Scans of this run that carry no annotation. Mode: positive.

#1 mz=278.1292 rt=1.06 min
mass_to_charge = [191.0013, 259.1154, 260.1190, 278.1299]
relInt = [3, 100, 22, 15]

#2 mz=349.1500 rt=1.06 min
mass_to_charge = [275.1102, 345.0339, 349.1474]
relInt = [17, 4, 100]

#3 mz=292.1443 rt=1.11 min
mass_to_charge = [259.1153, 260.1188, 273.0946, 292.1449]
relInt = [100, 25, 11, 28]

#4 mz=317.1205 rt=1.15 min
mass_to_charge = [87.0442, 112.8704, 175.0963, 257.9117, 317.1200]
relInt = [68, 6, 22, 5, 100]

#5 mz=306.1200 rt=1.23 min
mass_to_charge = [92.9518, 108.8659, 215.0905, 217.1051, 218.1087, 231.0849, 244.0756, 247.1162, 273.0943, 274.0982, 306.1234]
relInt = [2, 2, 3, 25, 3, 16, 3, 4, 100, 22, 32]

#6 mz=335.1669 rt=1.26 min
mass_to_charge = [56.9888, 69.9212, 140.9815, 146.8585, 317.1208, 335.1674]
relInt = [1, 1, 1, 1, 33, 100]

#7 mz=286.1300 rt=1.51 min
mass_to_charge = [57.0704, 198.0735, 204.1232, 236.0123, 261.0038, 286.1258]
relInt = [9, 11, 11, 5, 6, 100]

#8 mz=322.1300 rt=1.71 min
mass_to_charge = [119.0018, 145.0178, 163.0278, 181.0384, 189.0436, 207.0543, 208.0577, 233.0701, 234.0731, 251.0802, 277.0960, 278.0997, 303.1414, 304.1452, 322.1314]
relInt = [6, 2, 20, 2, 14, 34, 4, 30, 4, 20, 33, 6, 100, 27, 21]

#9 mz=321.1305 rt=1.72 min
mass_to_charge = [56.9652, 100.9910, 119.0016, 145.0172, 163.0280, 181.0387, 189.0433, 207.0543, 233.0699, 251.0805, 261.1309, 262.1349, 263.1355, 277.0959, 303.1413, 304.1449, 321.1280]
relInt = [3, 3, 4, 3, 19, 4, 11, 23, 27, 17, 3, 11, 3, 31, 100, 3, 73]

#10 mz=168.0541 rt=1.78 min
mass_to_charge = [56.9653, 71.0495, 91.0228, 104.0307, 105.9630, 113.0359, 117.0385, 119.0016, 126.0438, 130.0464, 133.0334, 138.0327, 139.0517, 146.0413, 147.0376, 148.0570, 155.0466, 163.0278, 168.0545]
relInt = [4, 3, 5, 10, 4, 9, 14, 3, 50, 2, 5, 3, 100, 18, 4, 12, 4, 6, 53]

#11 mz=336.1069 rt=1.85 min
mass_to_charge = [56.9653, 79.0545, 100.9911, 119.0016, 133.0173, 145.0177, 151.0275, 159.0331, 163.0279, 177.0436, 178.0472, 181.0384, 189.0435, 195.0544, 203.0597, 207.0543, 208.0582, 216.9845, 221.0702, 222.0726, 233.0700, 234.0738, 234.9951, 247.0853, 250.9679, 251.0806, 252.0841, 265.0969, 277.0045, 277.0954, 278.1001, 291.1108, 317.1217, 336.1069]
relInt = [10, 2, 2, 8, 21, 3, 11, 3, 40, 40, 4, 10, 23, 7, 9, 48, 6, 2, 30, 3, 100, 15, 6, 17, 6, 57, 7, 7, 3, 25, 3, 6, 7, 49]

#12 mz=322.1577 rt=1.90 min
mass_to_charge = [263.1361, 303.1414, 304.1448, 305.1472]
relInt = [7, 100, 28, 3]

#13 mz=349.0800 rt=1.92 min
mass_to_charge = [56.9653, 66.0601, 94.9768, 100.9895, 119.0021, 133.0175, 151.0278, 163.0277, 175.0277, 177.0436, 189.0439, 195.0546, 203.0595, 205.0377, 207.0553, 219.0534, 219.9383, 221.0702, 233.0685, 247.0860, 263.0570, 291.0753, 317.1205, 319.9002, 349.0834]
relInt = [3, 1, 2, 2, 3, 16, 3, 2, 3, 23, 2, 4, 11, 2, 3, 4, 2, 28, 2, 3, 2, 26, 33, 2, 100]

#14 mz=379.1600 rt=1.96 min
mass_to_charge = [89.0597, 123.0814, 183.1764, 298.9357, 300.1892, 361.1476, 379.1573]
relInt = [6, 6, 6, 6, 5, 77, 100]

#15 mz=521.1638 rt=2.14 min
mass_to_charge = [89.0602, 105.8498, 113.0597, 133.0858, 151.0347, 195.0613, 222.7480, 239.0861, 250.8081, 283.1133, 325.2634, 327.1390, 328.1432, 339.3005, 353.1547, 417.2100, 418.2162, 439.1919, 521.1644]
relInt = [3, 2, 5, 3, 4, 5, 3, 20, 2, 3, 2, 44, 3, 2, 9, 90, 5, 13, 100]

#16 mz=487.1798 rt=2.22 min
mass_to_charge = [83.0494, 90.9365, 190.8012, 266.0999, 306.2729, 393.2101, 394.2130, 423.2215, 471.3698, 477.9547]
relInt = [4, 2, 3, 3, 3, 100, 6, 17, 3, 4]

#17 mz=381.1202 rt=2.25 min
mass_to_charge = [116.9634, 134.9741, 160.9899, 176.9849, 179.0004, 192.0077, 203.0005, 205.0161, 206.0191, 219.0319, 222.0190, 223.0258, 231.0318, 233.0470, 248.0340, 249.0422, 250.0440, 263.0582, 275.0583, 292.0599, 293.0681, 294.0713, 307.0833, 308.0866, 336.0890, 337.0946, 338.0971, 381.1211]
relInt = [3, 1, 2, 2, 11, 1, 1, 23, 1, 2, 6, 2, 2, 1, 7, 30, 2, 2, 4, 6, 24, 2, 7, 2, 1, 30, 4, 100]

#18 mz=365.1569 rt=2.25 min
mass_to_charge = [56.9653, 100.9911, 119.0018, 145.0173, 163.0280, 181.0383, 189.0437, 207.0545, 233.0700, 234.0728, 251.0804, 259.0855, 277.0959, 278.0994, 303.1114, 305.1573, 306.1606, 307.1618, 321.1224, 322.1253, 347.1686, 365.1551]
relInt = [1, 1, 2, 1, 7, 1, 5, 12, 15, 1, 8, 2, 11, 1, 1, 1, 8, 2, 9, 1, 3, 100]

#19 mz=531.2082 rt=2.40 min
mass_to_charge = [393.2108, 437.2364, 438.2396, 467.2466, 531.2090]
relInt = [2, 100, 11, 13, 13]

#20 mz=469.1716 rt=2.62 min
mass_to_charge = [89.0598, 116.9633, 132.9583, 134.9740, 160.9892, 176.9843, 179.0004, 192.0081, 202.9998, 205.0161, 219.0320, 222.0183, 223.0251, 231.0315, 248.0328, 249.0420, 250.0446, 263.0588, 275.0575, 292.0599, 293.0680, 294.0711, 307.0849, 308.0848, 319.0847, 336.0882, 337.0946, 338.0980, 363.1124, 380.1128, 381.1207, 382.1255, 395.1372, 425.1473, 426.1492, 469.1736]
relInt = [3, 3, 1, 2, 2, 1, 15, 1, 2, 21, 2, 7, 1, 2, 8, 30, 2, 3, 4, 7, 18, 1, 4, 1, 3, 2, 19, 3, 1, 6, 17, 2, 1, 25, 4, 100]

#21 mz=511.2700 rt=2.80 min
mass_to_charge = [394.2152, 451.2160, 452.2190, 453.2228, 479.2471, 480.2499, 511.2749]
relInt = [1, 1, 3, 1, 15, 1, 100]

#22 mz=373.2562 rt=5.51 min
mass_to_charge = [57.0704, 72.9374, 81.0701, 89.0598, 90.9478, 112.9668, 113.9638, 131.9743, 133.0864, 134.0896, 175.8925, 220.9754, 268.1598, 269.1565, 272.8716, 286.1698, 287.1663, 368.1445, 369.1388, 373.2565]
relInt = [2, 8, 2, 7, 3, 2, 52, 25, 2, 2, 1, 1, 3, 3, 1, 2, 3, 2, 2, 100]

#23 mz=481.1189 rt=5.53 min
mass_to_charge = [72.9371, 89.0595, 116.9633, 131.0853, 132.9577, 134.9740, 147.0101, 159.0102, 179.0001, 179.0512, 209.0623, 229.0883, 231.1044, 249.1145, 255.1037, 270.9202, 273.1147, 275.1304, 299.1289, 300.1502, 301.1458, 302.1485, 318.1595, 319.1567, 320.1602, 320.9723, 342.1732, 355.1573, 361.1989, 371.1515, 421.2201, 481.1201]
relInt = [2, 2, 5, 2, 2, 3, 3, 2, 12, 3, 3, 5, 4, 3, 4, 3, 5, 31, 5, 3, 81, 6, 6, 100, 9, 3, 2, 3, 2, 7, 2, 18]

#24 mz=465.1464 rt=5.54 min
mass_to_charge = [89.0597, 213.1162, 215.1322, 227.2000, 231.1268, 233.1427, 251.1530, 259.1581, 277.1689, 285.1733, 303.1841, 304.1877, 321.1947, 355.1791, 357.1951, 358.1988, 403.1465, 404.1517, 421.1570, 422.1606, 465.1491]
relInt = [2, 2, 16, 2, 5, 27, 3, 39, 8, 19, 100, 8, 5, 3, 28, 3, 36, 3, 23, 3, 4]

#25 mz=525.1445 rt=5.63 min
mass_to_charge = [116.9634, 134.9741, 179.0004, 205.0161, 269.2113, 275.1305, 301.1458, 319.1568, 344.1765, 345.1729, 346.1761, 525.1459]
relInt = [3, 2, 8, 7, 7, 10, 9, 11, 5, 100, 10, 5]

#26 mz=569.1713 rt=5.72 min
mass_to_charge = [87.0443, 89.0598, 93.0699, 95.0857, 105.0700, 133.0862, 143.1069, 179.0003, 185.1539, 187.1490, 205.0160, 215.1283, 222.0190, 248.0326, 249.0420, 269.2113, 270.2146, 275.1310, 301.1462, 319.1565, 345.1729, 388.2026, 389.1990, 390.2026, 569.1760]
relInt = [3, 8, 2, 3, 2, 4, 4, 8, 3, 3, 9, 2, 4, 2, 7, 34, 7, 6, 5, 6, 21, 4, 100, 9, 2]

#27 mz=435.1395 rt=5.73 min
mass_to_charge = [57.0705, 81.0703, 89.0599, 91.0541, 98.9842, 105.0702, 131.0859, 171.1387, 189.0359, 267.0838, 367.0679, 369.0818, 389.1086, 394.1135, 406.1204, 407.1201, 408.1219, 411.1263, 412.1245, 413.1280, 430.1358]
relInt = [4, 2, 6, 4, 7, 2, 4, 5, 5, 2, 4, 7, 31, 9, 4, 30, 4, 3, 100, 8, 20]

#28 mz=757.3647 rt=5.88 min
mass_to_charge = [81.0337, 81.0702, 89.0599, 95.0493, 387.1636, 577.3928, 578.3967, 659.3985, 660.4037, 677.4072]
relInt = [5, 2, 5, 3, 2, 100, 13, 55, 9, 9]

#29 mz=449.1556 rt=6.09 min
mass_to_charge = [89.0600, 91.0545, 95.0856, 131.0859, 133.0866, 145.1017, 189.0364, 199.1694, 203.0524, 213.0365, 217.0688, 227.2014, 231.0840, 281.0993, 283.1147, 365.0903, 381.0847, 383.0983, 402.1294, 403.1242, 404.1279, 408.1287, 420.1376, 421.1351, 422.1362, 425.1436, 426.1404, 427.1434, 444.1507, 445.1537, 449.1559]
relInt = [5, 4, 3, 4, 3, 4, 3, 7, 5, 2, 2, 3, 4, 3, 3, 4, 5, 12, 3, 36, 3, 8, 6, 39, 4, 6, 100, 10, 21, 2, 3]

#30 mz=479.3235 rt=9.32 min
mass_to_charge = [63.0090, 73.9867, 89.0600, 93.1242, 98.9842, 124.9378, 150.9772, 311.1361, 313.3107, 479.3231]
relInt = [5, 5, 7, 5, 10, 32, 6, 11, 5, 100]

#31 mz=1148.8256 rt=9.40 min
mass_to_charge = [89.0596, 171.1383, 199.1693, 227.2010, 227.2235, 255.2323, 283.2625, 471.0882, 942.8610, 1146.5165]
relInt = [4, 8, 13, 100, 4, 20, 5, 4, 4, 5]

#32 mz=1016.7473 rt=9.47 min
mass_to_charge = [57.0705, 89.0599, 95.0858, 199.1695, 227.2010, 228.2044, 255.2321]
relInt = [3, 2, 2, 13, 100, 5, 12]

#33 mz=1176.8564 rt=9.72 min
mass_to_charge = [199.1693, 215.0105, 227.2012, 255.2326, 256.2337, 283.2639]
relInt = [8, 6, 100, 92, 6, 12]

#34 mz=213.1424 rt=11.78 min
mass_to_charge = [62.9295, 144.9819, 145.0430, 148.9773, 162.9929, 163.9969, 186.0089, 191.0067, 191.0238, 213.1416]
relInt = [2, 2, 2, 25, 100, 3, 2, 4, 20, 6]

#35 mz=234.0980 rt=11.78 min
mass_to_charge = [73.0288, 123.9644, 138.9928, 150.9755, 151.8619, 169.8724, 173.9916, 174.9943, 187.8831, 193.0032, 193.0223, 210.8991, 211.0317, 212.0712, 228.9091]
relInt = [3, 3, 2, 30, 10, 10, 19, 2, 100, 3, 3, 81, 3, 4, 4]

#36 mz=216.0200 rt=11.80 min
mass_to_charge = [80.9481, 90.9767, 148.9773, 150.9755, 162.9931, 164.9912, 165.9956, 174.9928, 175.0982, 193.0038, 194.0063, 216.0204]
relInt = [21, 6, 4, 10, 4, 42, 3, 3, 2, 100, 2, 12]

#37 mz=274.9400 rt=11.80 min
mass_to_charge = [67.9678, 93.8873, 121.9945, 140.9910, 141.1025, 148.9772, 193.0037, 216.0201, 228.9100, 234.0307, 251.9259]
relInt = [3, 4, 4, 5, 4, 4, 73, 49, 100, 6, 71]

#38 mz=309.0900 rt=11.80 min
mass_to_charge = [90.9757, 121.9664, 138.9930, 186.9929, 204.0195, 210.0089, 227.0356, 228.0195, 229.0149, 251.0353, 268.0620, 269.0657, 309.0887]
relInt = [4, 4, 3, 3, 3, 4, 13, 10, 12, 4, 100, 5, 9]

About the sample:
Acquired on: Q Exactive
Method: C18 RP-UHPLC Q Exactive positive
Run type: blank
Project: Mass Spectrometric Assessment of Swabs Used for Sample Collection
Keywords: Swab, metabolomics, GNPS, feces
